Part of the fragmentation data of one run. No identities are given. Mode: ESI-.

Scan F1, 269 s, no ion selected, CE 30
m/z 59.014[80] / 68.996[100] / 101.032[13] / 112.989[70] / 126.996[20] / 127.606[7] / 132.194[7] / 132.741[13] / 135.613[7] / 145.012[20] / 157.004[20] / 158.112[13] / 158.994[20] / 161.015[13] / 170.867[13] / 173.020[13] / 174.986[13] / 180.888[13] / 180.969[13] / 189.018[13] / 202.988[27] / 206.302[13] / 216.979[25] / 217.012[20] / 319.302[13] / 322.863[13] / 539.856[13] / 540.093[13]

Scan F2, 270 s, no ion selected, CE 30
m/z 59.015[67] / 68.995[34] / 99.041[11] / 101.022[11] / 112.985[100] / 113.911[11] / 119.029[11] / 132.957[11] / 135.443[6] / 138.470[6] / 141.018[11] / 142.960[11] / 142.994[11] / 144.969[11] / 145.025[11] / 147.552[6] / 147.768[6] / 148.640[6] / 156.978[17] / 158.987[22] / 173.022[22] / 174.994[11] / 178.941[11] / 202.980[17] / 216.990[34] / 558.930[11] / 683.823[11] / 770.434[11]

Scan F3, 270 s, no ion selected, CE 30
m/z 59.015[33] / 68.998[64] / 70.028[6] / 99.014[9] / 112.984[100] / 115.098[6] / 116.925[6] / 124.949[6] / 125.794[3] / 126.741[3] / 126.998[9] / 134.743[3] / 138.336[3] / 141.022[9] / 141.644[3] / 142.960[6] / 145.012[9] / 156.984[9] / 172.833[6] / 173.008[18] / 174.835[6] / 176.903[6] / 184.961[6] / 190.276[6] / 191.047[6] / 217.016[9] / 248.979[6] / 359.805[6]

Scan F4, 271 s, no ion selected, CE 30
m/z 59.004[13] / 59.017[39] / 68.998[84] / 102.953[6] / 112.983[100] / 121.542[3] / 125.715[3] / 128.216[3] / 128.345[3] / 129.489[3] / 130.328[3] / 130.973[6] / 141.008[6] / 145.014[19] / 156.969[16] / 160.979[6] / 172.824[10] / 173.014[10] / 174.989[19] / 178.946[6] / 180.978[6] / 188.976[6] / 202.971[10] / 215.002[6] / 217.001[16] / 236.944[6] / 317.283[6] / 336.940[6]

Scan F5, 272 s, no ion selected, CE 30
m/z 59.013[42] / 68.994[61] / 86.978[6] / 96.970[6] / 104.953[6] / 112.986[100] / 114.996[6] / 116.950[6] / 118.911[6] / 123.486[3] / 153.066[6] / 156.980[10] / 159.926[6] / 160.974[6] / 170.827[10] / 170.942[6] / 170.991[6] / 172.840[6] / 173.014[16] / 174.993[13] / 179.068[6] / 180.980[10] / 202.969[6] / 217.012[10] / 248.959[6] / 427.602[6] / 556.787[6] / 924.864[6]

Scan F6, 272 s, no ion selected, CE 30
m/z 59.013[94] / 68.968[8] / 68.995[72] / 82.833[8] / 89.020[8] / 90.990[8] / 98.959[8] / 112.987[100] / 118.925[8] / 118.977[8] / 123.165[8] / 141.011[16] / 145.018[8] / 152.057[8] / 156.972[12] / 170.834[8] / 173.002[20] / 174.998[8] / 178.839[8] / 180.978[8] / 188.975[8] / 194.984[8] / 196.954[8] / 202.987[8] / 216.608[8] / 216.991[12] / 220.070[8] / 247.990[8]

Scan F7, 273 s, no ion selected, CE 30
m/z 59.012[100] / 68.996[51] / 96.970[25] / 112.985[95] / 118.911[12] / 119.019[12] / 141.016[19] / 146.974[12] / 156.978[31] / 166.019[19] / 167.638[6] / 170.826[12] / 173.016[12] / 174.445[6] / 174.990[25] / 175.678[6] / 176.595[6] / 179.051[12] / 180.645[6] / 183.477[6] / 184.630[6] / 190.613[6] / 190.682[6] / 202.988[25] / 217.004[25] / 230.995[12] / 374.970[12] / 378.821[12]

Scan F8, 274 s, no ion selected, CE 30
m/z 59.019[100] / 68.998[21] / 73.030[11] / 78.951[11] / 79.963[11] / 96.973[16] / 102.956[11] / 112.987[26] / 115.004[11] / 126.999[21] / 138.672[5] / 141.018[16] / 142.316[5] / 142.933[11] / 152.887[11] / 154.982[11] / 156.976[16] / 173.016[11] / 174.835[16] / 174.990[26] / 179.056[11] / 202.980[8] / 203.019[16] / 217.003[42] / 273.001[11] / 360.943[11] / 519.185[11] / 968.710[11]

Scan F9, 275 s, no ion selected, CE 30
m/z 57.031[20] / 59.013[100] / 68.995[55] / 71.529[20] / 86.064[20] / 89.019[50] / 102.962[20] / 112.991[90] / 121.019[20] / 133.400[10] / 135.185[10] / 141.008[20] / 154.064[20] / 156.976[30] / 160.976[50] / 162.903[20] / 170.836[40] / 173.016[30] / 174.985[40] / 180.965[20] / 188.997[20] / 189.970[20] / 202.978[20] / 213.943[20] / 216.994[50] / 232.911[20] / 367.016[20] / 456.945[20]

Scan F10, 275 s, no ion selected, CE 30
m/z 59.013[100] / 102.953[20] / 112.989[48] / 116.049[20] / 135.598[10] / 138.545[10] / 141.237[10] / 145.007[30] / 147.475[10] / 147.567[10] / 151.451[10] / 154.533[10] / 156.974[30] / 158.587[10] / 173.250[10] / 173.726[10] / 174.286[10] / 174.826[20] / 174.935[20] / 174.994[60] / 178.488[10] / 178.870[30] / 180.305[10] / 184.087[20] / 188.979[20] / 211.005[20] / 216.999[70] / 230.999[20]

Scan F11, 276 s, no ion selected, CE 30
m/z 59.014[100] / 92.930[21] / 102.956[14] / 112.985[35] / 119.029[14] / 120.733[14] / 126.998[28] / 140.989[14] / 145.009[21] / 150.037[42] / 156.978[28] / 164.745[7] / 167.663[7] / 170.565[7] / 170.842[14] / 172.633[7] / 174.987[28] / 175.259[7] / 176.528[7] / 177.591[7] / 178.521[7] / 185.587[7] / 188.983[14] / 189.302[7] / 191.726[7] / 202.983[21] / 216.987[37] / 298.156[14]

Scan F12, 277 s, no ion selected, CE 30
m/z 59.014[100] / 68.999[16] / 104.950[16] / 112.996[16] / 118.922[16] / 123.254[8] / 123.289[8] / 123.585[8] / 132.603[8] / 133.414[8] / 139.494[8] / 141.030[16] / 143.241[8] / 150.048[24] / 156.976[24] / 160.372[8] / 170.830[16] / 173.018[48] / 174.987[32] / 179.251[8] / 181.439[8] / 182.731[8] / 183.512[8] / 187.019[16] / 210.301[16] / 217.007[73] / 366.036[16] / 782.845[16]

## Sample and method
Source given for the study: Drosophila melanogaster
Acquired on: Waters Xevo QTofMS
Run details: sex: male; organism: Drosophila melanogaster; strain: w1118; age: 7 days; genotype: lipt2+/
Study: Metabolomic analysis of lipt2 mutants in drosophila melanogaster
Repository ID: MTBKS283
